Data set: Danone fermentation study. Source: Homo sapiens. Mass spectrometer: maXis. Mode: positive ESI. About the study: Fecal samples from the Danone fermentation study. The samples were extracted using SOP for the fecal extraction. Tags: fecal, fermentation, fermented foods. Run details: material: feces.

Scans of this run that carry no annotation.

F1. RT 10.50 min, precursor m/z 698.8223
87.0448 / 19.3; 90.9763 / 9.2; 158.9644 / 25.4; 175.1311 / 8.7; 186.1237 / 13.4; 215.1420 / 10.8; 216.9216 / 9.8; 226.9522 / 100.0;
247.8288 / 24.7; 325.2195 / 9.7; 356.2309 / 8.5; 362.9258 / 38.3; 380.2484 / 9.2; 389.2411 / 8.2; 409.2650 / 11.5; 430.9095 / 37.3;
438.1153 / 8.5; 441.9441 / 9.0; 447.2907 / 13.4; 467.3098 / 24.7; 496.3276 / 17.7; 496.6645 / 9.3; 496.8346 / 9.3; 498.9006 / 10.2;
505.3369 / 8.7; 554.3639 / 9.3; 559.5143 / 27.3; 560.5233 / 10.2; 634.8879 / 9.2; 675.4515 / 8.8; 695.7309 / 10.5; 696.0773 / 8.2;
696.1395 / 19.2; 696.4781 / 28.8; 696.8159 / 18.7; 697.1458 / 11.3

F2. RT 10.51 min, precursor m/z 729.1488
226.9529 / 8.0; 685.3192 / 4.5; 685.4367 / 80.1; 686.4365 / 41.3; 687.4452 / 12.8; 705.4661 / 13.9; 705.7967 / 14.8; 705.8805 / 7.6;
706.0738 / 4.2; 706.1495 / 100.0; 706.3089 / 4.2; 706.4852 / 99.0; 706.8209 / 97.3; 707.1576 / 54.6; 707.4884 / 21.2; 707.8306 / 6.6;
725.4969 / 11.0; 727.4142 / 4.4; 727.4728 / 31.7

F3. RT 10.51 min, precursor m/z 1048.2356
226.9530 / 3.2; 362.9256 / 1.7; 563.3752 / 1.9; 1023.6957 / 1.8; 1044.7205 / 1.9; 1045.2477 / 2.0; 1045.7662 / 4.0; 1046.2635 / 1.3;
1046.5616 / 2.2; 1046.7059 / 31.3; 1048.2321 / 100.0

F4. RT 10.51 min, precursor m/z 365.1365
90.9767 / 15.9; 105.0354 / 0.9; 129.9871 / 0.9; 158.9631 / 21.1; 226.9509 / 17.8; 227.9564 / 1.5; 228.9527 / 1.5; 231.1045 / 0.9;
243.0883 / 1.0; 305.1819 / 0.9; 353.3178 / 1.1; 354.7672 / 1.0; 363.2412 / 1.9; 365.1357 / 100.0

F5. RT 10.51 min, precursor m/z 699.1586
81.0298 / 12.7; 87.0428 / 9.9; 99.0819 / 10.0; 117.0882 / 18.5; 157.1036 / 8.3; 158.9619 / 28.6; 175.1331 / 8.6; 186.1234 / 15.5;
215.1420 / 10.0; 226.9523 / 100.0; 247.8288 / 13.5; 267.1776 / 20.6; 302.1915 / 8.2; 305.8905 / 8.7; 306.2070 / 9.5; 325.2196 / 8.8;
332.2184 / 8.2; 362.9201 / 18.1; 380.2460 / 10.6; 409.2722 / 11.4; 430.9134 / 48.9; 438.2858 / 7.8; 447.2896 / 11.0; 458.3098 / 8.0;
467.3119 / 15.1; 467.8153 / 10.0; 496.3345 / 11.5; 496.8336 / 9.5; 498.9024 / 16.9; 505.3343 / 9.5; 545.3545 / 9.1; 554.8846 / 7.6;
560.5104 / 8.7; 696.1367 / 18.6; 696.4670 / 25.3; 696.8022 / 16.3

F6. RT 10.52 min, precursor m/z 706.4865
158.9695 / 0.6; 186.1266 / 0.5; 226.9510 / 2.5; 305.8684 / 0.6; 362.9297 / 0.7; 363.9142 / 0.5; 365.1351 / 1.2; 430.9147 / 1.8;
563.3843 / 0.5; 679.4604 / 0.6; 704.4952 / 1.3; 704.8290 / 0.8; 704.9739 / 0.7; 706.4874 / 100.0

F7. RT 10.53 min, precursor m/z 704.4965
90.9764 / 8.5; 99.0813 / 6.6; 158.9634 / 25.4; 162.9973 / 8.0; 226.9510 / 100.0; 227.9570 / 6.5; 294.9422 / 7.8; 331.2159 / 7.3;
362.9290 / 14.7; 365.1391 / 13.6; 389.2544 / 15.2; 430.9151 / 48.3; 467.3089 / 6.8; 496.8394 / 7.6; 498.9013 / 20.8; 505.3389 / 11.6;
566.8828 / 8.8; 621.4264 / 7.6; 679.4581 / 9.2; 698.8415 / 9.5

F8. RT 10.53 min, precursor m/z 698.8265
81.0318 / 18.2; 117.0927 / 17.4; 158.9658 / 14.7; 175.1339 / 11.8; 215.1553 / 11.6; 226.9520 / 100.0; 247.8325 / 23.4; 267.1726 / 10.0;
286.8614 / 12.2; 294.9386 / 10.2; 302.2062 / 14.4; 313.1955 / 13.8; 325.2222 / 11.0; 337.1053 / 11.8; 362.9274 / 13.2; 364.2479 / 11.3;
380.2554 / 13.0; 409.2710 / 14.0; 430.9130 / 51.7; 438.2932 / 11.3; 438.7942 / 10.8; 447.2921 / 17.6; 458.3173 / 11.0; 467.8139 / 10.5;
496.3307 / 10.2; 498.9052 / 15.7; 525.3558 / 9.9; 559.5157 / 13.0; 563.3879 / 10.0; 566.8853 / 20.7; 679.4537 / 9.4; 695.4870 / 11.0;
696.1401 / 30.9; 696.4720 / 13.3; 696.6684 / 12.4; 697.1313 / 14.1

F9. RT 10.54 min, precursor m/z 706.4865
90.9779 / 0.5; 117.0906 / 0.6; 158.9623 / 0.6; 226.9512 / 2.7; 325.2175 / 0.5; 362.9339 / 0.5; 365.1359 / 1.3; 430.9169 / 1.6;
498.8998 / 0.5; 505.3317 / 0.7; 563.3806 / 0.7; 679.4622 / 0.7; 699.1512 / 0.5; 704.4918 / 1.2; 704.8363 / 0.8; 704.9744 / 0.7;
706.4868 / 100.0

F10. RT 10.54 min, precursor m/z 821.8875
90.9755 / 8.4; 158.9668 / 7.0; 177.0067 / 7.0; 200.1201 / 5.7; 226.9478 / 21.8; 227.9583 / 6.7; 298.9778 / 5.4; 315.7018 / 6.4;
364.2081 / 5.2; 402.9147 / 5.4; 430.9120 / 5.5; 447.9126 / 6.7; 496.3541 / 7.2; 579.7227 / 5.4; 685.4349 / 11.2; 707.1592 / 7.4;
751.5122 / 5.2; 785.5024 / 9.5; 785.6232 / 5.9; 786.0101 / 8.5; 786.5189 / 6.7; 793.5459 / 5.4; 794.0845 / 5.5; 802.4877 / 6.7;
802.5253 / 6.0; 802.8981 / 16.4; 802.9554 / 5.5; 803.2166 / 17.2; 803.5461 / 7.4; 803.8924 / 8.2; 804.2118 / 5.4; 818.5721 / 12.7;
819.7214 / 7.9; 820.2337 / 6.2; 820.3579 / 6.2; 821.8954 / 100.0

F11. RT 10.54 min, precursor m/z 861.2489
90.9755 / 38.8; 150.1311 / 22.5; 185.8366 / 27.2; 201.0763 / 25.9; 226.9486 / 100.0; 316.2022 / 28.6; 325.2122 / 22.5; 352.8940 / 22.5;
362.9240 / 31.3; 389.2533 / 31.3; 423.4090 / 31.3; 430.9116 / 46.3; 449.9135 / 28.6; 498.9915 / 25.2; 505.1740 / 23.1; 523.2512 / 23.8;
527.8647 / 22.5; 566.8834 / 21.8; 706.4977 / 23.1; 738.7598 / 25.9; 787.7563 / 23.8; 793.5566 / 27.2; 793.7731 / 24.5; 794.1568 / 25.9;
795.5352 / 27.9; 829.3599 / 21.8; 834.6649 / 25.9; 852.5886 / 21.8; 856.5649 / 27.2; 856.9865 / 24.5; 857.5604 / 43.6; 858.0746 / 57.8;
858.5673 / 27.2; 859.6160 / 59.2

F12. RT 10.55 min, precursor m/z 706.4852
158.9632 / 1.1; 226.9516 / 2.6; 325.2167 / 0.7; 362.9277 / 0.5; 365.1331 / 0.8; 430.9150 / 2.1; 447.3006 / 0.5; 467.3058 / 0.7;
679.4600 / 0.7; 704.4967 / 1.5; 704.8371 / 1.3; 706.4842 / 100.0
